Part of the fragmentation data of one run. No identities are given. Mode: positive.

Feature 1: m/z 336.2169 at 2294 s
149.1328; I=100 / 135.1171; I=51 / 177.1277; I=20 / 186.0764; I=20 / 318.2066; I=16 / 257.1903; I=15 / 72.0816; I=15 / 290.2118; I=12 / 184.0971; I=10 / 150.1361; I=8 / 300.1961; I=7 / 142.0865; I=7 / 147.1171; I=7 / 136.1204; I=7 / 159.1171; I=6 / 93.0706; I=6 / 107.0861; I=5 / 81.0706; I=5 / 319.2100; I=5 / 86.0244; I=5 / 125.0601; I=4 / 173.1328; I=4 / 111.0810; I=4 / 301.1797; I=4 / 118.0867; I=4 / 273.1855; I=4 / 168.0658; I=3 / 283.1698; I=3

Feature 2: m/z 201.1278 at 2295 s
201.1276; I=100 / 173.1327; I=98 / 173.0964; I=83 / 119.0859; I=78 / 131.0858; I=53 / 172.0884; I=36 / 145.1013; I=33 / 128.1437; I=18 / 158.1092; I=12 / 174.1359; I=8 / 183.1171; I=8 / 174.0997; I=7 / 168.0936; I=6 / 186.1041; I=5 / 159.0807; I=5 / 155.0858; I=4 / 120.0893; I=4 / 143.0857; I=4 / 132.0891; I=4 / 144.0937; I=4 / 157.1014; I=3 / 158.0731; I=3 / 105.0703; I=3 / 171.1172; I=3 / 146.1047; I=3 / 145.0648; I=2 / 177.9565; I=2

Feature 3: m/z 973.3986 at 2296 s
561.1395; I=100 / 579.1501; I=64 / 318.2065; I=63 / 639.1713; I=40 / 589.1345; I=39 / 455.0981; I=35 / 193.0497; I=29 / 135.1171; I=26 / 183.0654; I=25 / 186.0764; I=19 / 300.1962; I=17 / 621.1618; I=16 / 501.1183; I=16 / 184.0971; I=13 / 169.0498; I=13 / 562.1439; I=11 / 543.1285; I=9 / 319.2098; I=9 / 547.1233; I=9 / 377.0651; I=8 / 580.1536; I=7 / 571.1251; I=7 / 201.1272; I=6 / 483.1077; I=6 / 640.1774; I=6 / 184.0736; I=5 / 590.1387; I=5 / 502.1253; I=5

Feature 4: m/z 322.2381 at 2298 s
304.2274; I=100 / 135.1171; I=47 / 149.1328; I=39 / 104.1076; I=34 / 177.1277; I=30 / 128.1073; I=22 / 305.2310; I=16 / 86.0971; I=11 / 175.1484; I=10 / 322.2378; I=10 / 130.0866; I=9 / 159.1171; I=9 / 219.1383; I=7 / 154.0864; I=6 / 173.1329; I=6 / 69.0707; I=5 / 170.1177; I=5 / 136.1204; I=5 / 107.0860; I=4 / 93.0706; I=4 / 193.1590; I=4 / 150.1360; I=3 / 188.1284; I=3 / 201.1277; I=3 / 172.0970; I=3 / 81.0707; I=3 / 178.1311; I=3

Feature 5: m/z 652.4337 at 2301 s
318.2068; I=100 / 135.1171; I=42 / 186.0764; I=31 / 300.1962; I=25 / 184.0972; I=21 / 319.2101; I=16 / 168.0658; I=6 / 283.1696; I=5 / 301.1802; I=5 / 142.0865; I=4 / 301.1994; I=4 / 147.1170; I=3 / 136.1204; I=3 / 154.0865; I=2 / 273.1853; I=2 / 149.1328; I=2

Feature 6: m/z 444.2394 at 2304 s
149.1327; I=100 / 177.1277; I=39 / 250.1077; I=32 / 268.1182; I=13 / 135.1171; I=9 / 150.1360; I=8 / 223.0969; I=7 / 81.0706; I=7 / 222.1128; I=5 / 426.2286; I=5 / 248.0920; I=5 / 107.0860; I=5 / 178.1310; I=5 / 201.1276; I=5 / 208.0970; I=5 / 93.0705; I=5 / 173.1328; I=4 / 194.0814; I=4 / 251.1114; I=4 / 159.1171; I=3 / 119.0859; I=3 / 205.0862; I=3 / 232.0971; I=3 / 207.1020; I=3 / 180.1021; I=3 / 204.1021; I=2 / 121.1016; I=2 / 226.1076; I=2

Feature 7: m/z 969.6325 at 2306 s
318.2068; I=100 / 135.1171; I=25 / 300.1962; I=19 / 186.0764; I=18 / 184.0972; I=12 / 319.2100; I=8 / 168.0659; I=4 / 301.1802; I=3 / 283.1700; I=3 / 147.1171; I=2

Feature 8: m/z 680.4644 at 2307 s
318.2066; I=100 / 135.1171; I=31 / 186.0763; I=24 / 300.1961; I=20 / 319.2100; I=17 / 184.0971; I=16 / 301.1801; I=5 / 283.1696; I=5 / 168.0658; I=4 / 142.0865; I=3 / 301.1992; I=3 / 136.1204; I=2 / 149.1326; I=2 / 147.1169; I=2 / 201.1275; I=2 / 273.1850; I=2

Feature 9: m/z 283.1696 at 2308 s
265.1590; I=100 / 283.1696; I=85 / 211.1120; I=29 / 266.1625; I=21 / 255.1746; I=21 / 237.1643; I=12 / 213.1277; I=11 / 136.0758; I=11 / 183.1171; I=9 / 95.0862; I=8 / 81.0706; I=8 / 199.1117; I=8 / 195.1173; I=7 / 185.1326; I=7 / 109.1016; I=7 / 227.1795; I=6 / 241.1223; I=6 / 69.0707; I=6 / 202.1229; I=6 / 83.0863; I=6 / 145.1013; I=5 / 250.1351; I=5 / 223.1119; I=5 / 57.0708; I=5 / 97.0654; I=5 / 254.1541; I=5 / 71.0863; I=5 / 71.0499; I=4

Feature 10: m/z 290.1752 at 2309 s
140.0344; I=100 / 149.1328; I=68 / 290.1755; I=30 / 135.1171; I=14 / 258.1494; I=13 / 150.1360; I=7 / 273.1851; I=7 / 114.0554; I=6 / 231.1383; I=6 / 141.0377; I=6 / 230.1542; I=5 / 81.0706; I=5 / 177.1277; I=5 / 95.0861; I=4 / 93.0705; I=3 / 107.0861; I=3 / 130.0503; I=3 / 154.0864; I=3 / 121.1017; I=2 / 141.1277; I=2 / 203.1433; I=2 / 148.0607; I=2

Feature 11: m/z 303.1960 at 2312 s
127.0757; I=100 / 303.1958; I=99 / 149.1327; I=95 / 99.0810; I=37 / 135.1170; I=28 / 150.1360; I=16 / 81.0706; I=15 / 285.1853; I=15 / 136.1205; I=14 / 111.1174; I=13 / 257.1907; I=13 / 69.0707; I=12 / 169.0691; I=11 / 147.1169; I=10 / 93.0704; I=9 / 177.1276; I=9 / 217.1225; I=9 / 107.0860; I=8 / 154.0862; I=8 / 275.2017; I=7 / 137.1237; I=7 / 171.1171; I=6 / 193.0497; I=6 / 168.0658; I=5 / 111.0809; I=5 / 284.1915; I=5 / 121.1014; I=5 / 128.0790; I=5

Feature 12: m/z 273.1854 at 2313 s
273.1852; I=100 / 245.1904; I=13 / 255.1747; I=8 / 147.1171; I=8 / 135.1170; I=6 / 97.0654; I=5 / 109.1017; I=4 / 95.0862; I=4 / 149.1328; I=3 / 125.0600; I=3 / 123.1173; I=3 / 219.1386; I=3 / 81.0706; I=3 / 69.0708; I=3 / 227.1799; I=3 / 171.1170; I=3 / 145.1014; I=2 / 203.1434; I=2 / 125.0965; I=2 / 121.1016; I=2 / 159.1172; I=2 / 67.0551; I=2 / 201.1274; I=2 / 125.1328; I=2 / 105.0706; I=2 / 97.1018; I=2 / 83.0863; I=2 / 236.2095; I=2

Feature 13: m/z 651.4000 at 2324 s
318.2066; I=100 / 135.1170; I=47 / 186.0763; I=28 / 300.1960; I=28 / 184.0971; I=24 / 283.1695; I=6 / 168.0657; I=6 / 142.0865; I=4 / 301.1800; I=3 / 147.1170; I=2 / 154.0864; I=2

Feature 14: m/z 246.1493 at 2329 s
201.1277; I=100 / 246.1492; I=57 / 229.1227; I=49 / 183.1172; I=28 / 124.0874; I=20 / 202.1308; I=12 / 173.1328; I=11 / 141.0702; I=7 / 159.1171; I=7 / 230.1261; I=6 / 199.1120; I=4 / 187.1120; I=4 / 211.1121; I=4 / 95.0861; I=4 / 184.1206; I=4 / 159.0808; I=3 / 135.1170; I=3 / 157.1015; I=3 / 109.1016; I=3 / 171.1171; I=3 / 185.1325; I=3 / 125.0965; I=3 / 107.0860; I=3 / 145.1015; I=3 / 119.0858; I=3 / 131.0857; I=3

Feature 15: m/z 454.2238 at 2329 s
149.1327; I=100 / 190.0501; I=35 / 135.1171; I=23 / 232.0972; I=21 / 285.0872; I=12 / 218.0452; I=11 / 150.1360; I=11 / 177.1278; I=9 / 234.0401; I=9 / 81.0706; I=8 / 93.0705; I=8 / 278.1029; I=8 / 236.0556; I=8 / 304.0820; I=8 / 107.0860; I=7 / 260.0921; I=6 / 436.2120; I=5 / 258.0761; I=4 / 276.0866; I=4 / 366.1710; I=4 / 394.1650; I=4 / 121.1016; I=4 / 173.1328; I=4 / 201.1277; I=4 / 302.1029; I=4 / 136.0622; I=3 / 119.0860; I=3 / 67.0551; I=3

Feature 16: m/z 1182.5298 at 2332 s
561.1403; I=100 / 579.1511; I=45 / 589.1353; I=38 / 639.1721; I=26 / 183.0657; I=25 / 193.0501; I=24 / 501.1193; I=24 / 455.0983; I=20 / 562.1436; I=19 / 543.1299; I=16 / 621.1617; I=13 / 483.1090; I=10 / 134.0452; I=10 / 169.0499; I=10 / 377.0662; I=10 / 511.1035; I=9 / 571.1249; I=9 / 580.1544; I=9 / 175.1123; I=8 / 502.1249; I=7 / 590.1382; I=7 / 173.0966; I=7 / 157.1017; I=6 / 529.1144; I=5 / 547.1244; I=5 / 640.1760; I=5 / 377.3210; I=5 / 107.0862; I=5

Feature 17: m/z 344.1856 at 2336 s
173.1328; I=100 / 119.0859; I=64 / 201.1277; I=62 / 131.0858; I=25 / 173.0964; I=21 / 145.1014; I=9 / 174.1360; I=8 / 172.0885; I=7 / 202.1310; I=5 / 101.0239; I=5 / 183.1170; I=4 / 149.1328; I=4 / 135.1172; I=3 / 163.0755; I=3 / 120.0893; I=3 / 81.0706; I=3 / 159.0805; I=2 / 105.0340; I=2

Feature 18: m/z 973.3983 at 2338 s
318.2066; I=100 / 561.1398; I=85 / 135.1171; I=40 / 579.1505; I=36 / 639.1716; I=33 / 589.1347; I=32 / 183.0656; I=28 / 186.0764; I=25 / 300.1962; I=23 / 193.0499; I=21 / 184.0972; I=20 / 455.0981; I=17 / 501.1193; I=13 / 621.1610; I=12 / 562.1434; I=12 / 543.1289; I=9 / 319.2100; I=9 / 169.0499; I=8 / 377.0657; I=7 / 483.1093; I=5 / 640.1749; I=5 / 590.1393; I=5 / 283.1699; I=5 / 511.1035; I=5 / 580.1530; I=5 / 571.1243; I=5 / 151.0393; I=4 / 529.1133; I=4

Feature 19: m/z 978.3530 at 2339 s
340.1882; I=100 / 661.1535; I=52 / 184.0740; I=14 / 341.1913; I=10 / 662.1578; I=8 / 208.0585; I=7 / 643.1424; I=5 / 149.1326; I=5 / 660.3680; I=5 / 135.1170; I=4 / 104.1076; I=4 / 561.1417; I=4

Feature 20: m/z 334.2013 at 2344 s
135.1170; I=100 / 229.1225; I=30 / 149.1327; I=24 / 201.1276; I=22 / 246.1490; I=10 / 93.0705; I=9 / 107.0859; I=9 / 177.1275; I=8 / 183.1171; I=8 / 247.1331; I=8 / 136.1203; I=6 / 186.0763; I=6 / 100.0762; I=5 / 228.1387; I=5 / 159.1169; I=5 / 147.1170; I=5 / 79.0549; I=4 / 318.2063; I=4 / 113.0601; I=4 / 175.1120; I=4 / 230.1260; I=4 / 81.0706; I=4 / 185.1326; I=4 / 211.1117; I=4 / 299.1642; I=4 / 67.0551; I=4 / 253.1589; I=3 / 219.1384; I=3

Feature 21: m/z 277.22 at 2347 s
157.0498; I=100 / 129.0185; I=11 / 133.0498; I=10 / 115.0394; I=9 / 158.0531; I=8 / 105.0188; I=5 / 139.0028; I=3 / 277.2165; I=3 / 149.1327; I=3 / 93.0705; I=2 / 135.1171; I=2 / 185.0448; I=2

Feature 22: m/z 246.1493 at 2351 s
201.1277; I=100 / 246.1492; I=57 / 229.1227; I=49 / 183.1172; I=29 / 124.0873; I=23 / 177.0549; I=17 / 173.1328; I=11 / 202.1310; I=10 / 141.0701; I=7 / 191.0706; I=6 / 159.1172; I=6 / 230.1261; I=5 / 109.1017; I=5 / 211.1124; I=4 / 159.0807; I=4 / 185.1329; I=4 / 171.1171; I=4 / 125.0966; I=3 / 111.0444; I=3 / 95.0862; I=3 / 81.0706; I=3 / 119.0857; I=3 / 219.1383; I=3 / 109.0653; I=3 / 147.1171; I=3 / 184.1205; I=3 / 97.1018; I=3 / 83.0863; I=3

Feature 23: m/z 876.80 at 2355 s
577.5197; I=100 / 95.0862; I=99 / 81.0706; I=84 / 184.0736; I=67 / 109.1016; I=61 / 69.0707; I=57 / 135.1171; I=54 / 83.0862; I=52 / 134.0450; I=48 / 265.2529; I=46 / 97.1018; I=43 / 67.0551; I=41 / 121.1016; I=39 / 603.5368; I=36 / 123.1171; I=31 / 173.0964; I=28 / 104.1074; I=28 / 149.1326; I=26 / 175.1118; I=24 / 93.0705; I=23 / 107.0861; I=23 / 173.1328; I=21 / 377.3208; I=20 / 71.0863; I=20 / 111.1173; I=19 / 201.1275; I=18 / 578.5222; I=18 / 157.1016; I=16

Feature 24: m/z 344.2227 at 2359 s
173.1327; I=100 / 201.1276; I=64 / 119.0859; I=64 / 149.1327; I=26 / 131.0858; I=24 / 173.0965; I=21 / 174.1360; I=11 / 135.1171; I=11 / 145.1014; I=9 / 202.1310; I=8 / 177.1276; I=7 / 166.0865; I=6 / 172.0884; I=6 / 194.0815; I=6 / 168.1021; I=5 / 101.0238; I=4 / 344.2215; I=4 / 81.0706; I=4 / 183.1171; I=4 / 120.0892; I=4 / 107.0861; I=4 / 95.0862; I=4 / 93.0705; I=3 / 159.1172; I=3 / 91.0549; I=3 / 159.0808; I=2 / 109.1017; I=2 / 105.0704; I=2

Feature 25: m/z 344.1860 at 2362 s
173.1327; I=100 / 201.1276; I=67 / 119.0859; I=63 / 131.0858; I=25 / 173.0964; I=23 / 149.1326; I=20 / 135.1170; I=9 / 174.1360; I=9 / 145.1014; I=9 / 172.0885; I=7 / 177.1275; I=6 / 202.1309; I=6 / 166.0865; I=5 / 101.0238; I=5 / 183.1169; I=4 / 194.0815; I=4 / 168.1021; I=4 / 163.0756; I=4 / 81.0706; I=4 / 120.0893; I=3 / 91.0548; I=3 / 159.0808; I=3 / 107.0860; I=3 / 95.0861; I=3 / 105.0704; I=2 / 93.0705; I=2 / 105.0339; I=2 / 95.0496; I=2

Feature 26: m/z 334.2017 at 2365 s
135.1171; I=100 / 149.1328; I=31 / 229.1227; I=27 / 201.1277; I=20 / 318.2067; I=11 / 186.0764; I=10 / 93.0705; I=9 / 247.1333; I=9 / 107.0861; I=8 / 177.1277; I=7 / 184.0971; I=7 / 246.1494; I=7 / 183.1173; I=7 / 147.1170; I=6 / 136.1204; I=6 / 81.0706; I=6 / 300.1961; I=6 / 79.0550; I=6 / 193.0863; I=5 / 219.1384; I=5 / 175.1121; I=5 / 100.0762; I=4 / 228.1387; I=4 / 159.1171; I=4 / 67.0551; I=4 / 113.0601; I=4 / 271.1693; I=4 / 126.0190; I=4

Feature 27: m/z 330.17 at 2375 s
135.1171; I=100 / 91.0549; I=29 / 294.1492; I=16 / 149.0236; I=15 / 93.0705; I=9 / 166.0502; I=9 / 312.1596; I=9 / 107.0861; I=8 / 164.0345; I=7 / 198.0401; I=7 / 133.1015; I=6 / 79.0550; I=6 / 81.0706; I=6 / 136.1205; I=6 / 296.1649; I=5 / 277.2167; I=5 / 95.0862; I=5 / 149.1328; I=5 / 98.9848; I=4 / 67.0551; I=4 / 119.0860; I=4 / 173.1328; I=4 / 145.1014; I=4 / 109.1017; I=3 / 268.1698; I=3 / 147.1171; I=3 / 286.1803; I=3 / 222.0765; I=3

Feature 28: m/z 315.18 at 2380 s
173.1326; I=100 / 201.1275; I=85 / 135.1170; I=69 / 119.0859; I=53 / 149.0599; I=44 / 166.0500; I=21 / 131.0857; I=19 / 149.1326; I=18 / 173.0964; I=17 / 136.1203; I=15 / 91.0548; I=9 / 145.1013; I=8 / 93.0705; I=8 / 107.0860; I=7 / 296.1647; I=5 / 150.0551; I=5 / 182.0450; I=5 / 116.0710; I=4 / 92.0582; I=4 / 183.1171; I=4 / 79.0549; I=4 / 105.0340; I=4 / 172.0884; I=4 / 164.0344; I=4 / 167.0534; I=4 / 150.0632; I=4 / 81.0706; I=3 / 268.1697; I=3

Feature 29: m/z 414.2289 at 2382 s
201.1277; I=100 / 135.1170; I=97 / 173.1328; I=91 / 119.0859; I=90 / 177.1276; I=79 / 159.1170; I=71 / 149.1326; I=71 / 414.2267; I=52 / 264.0867; I=51 / 280.1183; I=44 / 396.2172; I=34 / 81.0706; I=22 / 93.0704; I=22 / 131.0859; I=20 / 107.0860; I=19 / 133.1015; I=17 / 173.0963; I=16 / 95.0861; I=14 / 174.1361; I=12 / 204.0330; I=11 / 124.0761; I=11 / 136.1204; I=11 / 121.1017; I=10 / 178.1311; I=10 / 145.1015; I=10 / 133.0650; I=9 / 79.0550; I=9 / 67.0551; I=9

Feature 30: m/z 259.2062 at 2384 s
159.1170; I=100 / 97.1018; I=69 / 133.1014; I=66 / 173.1329; I=56 / 137.1327; I=53 / 173.1539; I=51 / 69.0707; I=43 / 95.0862; I=41 / 105.0704; I=35 / 155.1432; I=34 / 259.2060; I=33 / 185.1326; I=31 / 111.1173; I=29 / 117.0703; I=26 / 131.0857; I=22 / 199.1484; I=21 / 171.1171; I=20 / 109.1017; I=20 / 241.1951; I=19 / 83.0863; I=18 / 119.0861; I=16 / 81.0706; I=16 / 145.1015; I=15 / 127.1121; I=14 / 121.1015; I=13 / 135.1171; I=13 / 139.1119; I=13 / 55.0552; I=12

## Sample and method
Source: Aspergillus aculeatus
Acquired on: Q Exactive
Study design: Fungal artificial chromosome mass spectrometry (FAC-MS) study in which Aspergillus species extracts are used to detect metabolites from heterologously expressed biosynthetic gene clusters. Runs cover A. aculeatus, A. terreus and A. wentii, four each.
Study: FAC-MS A terreus
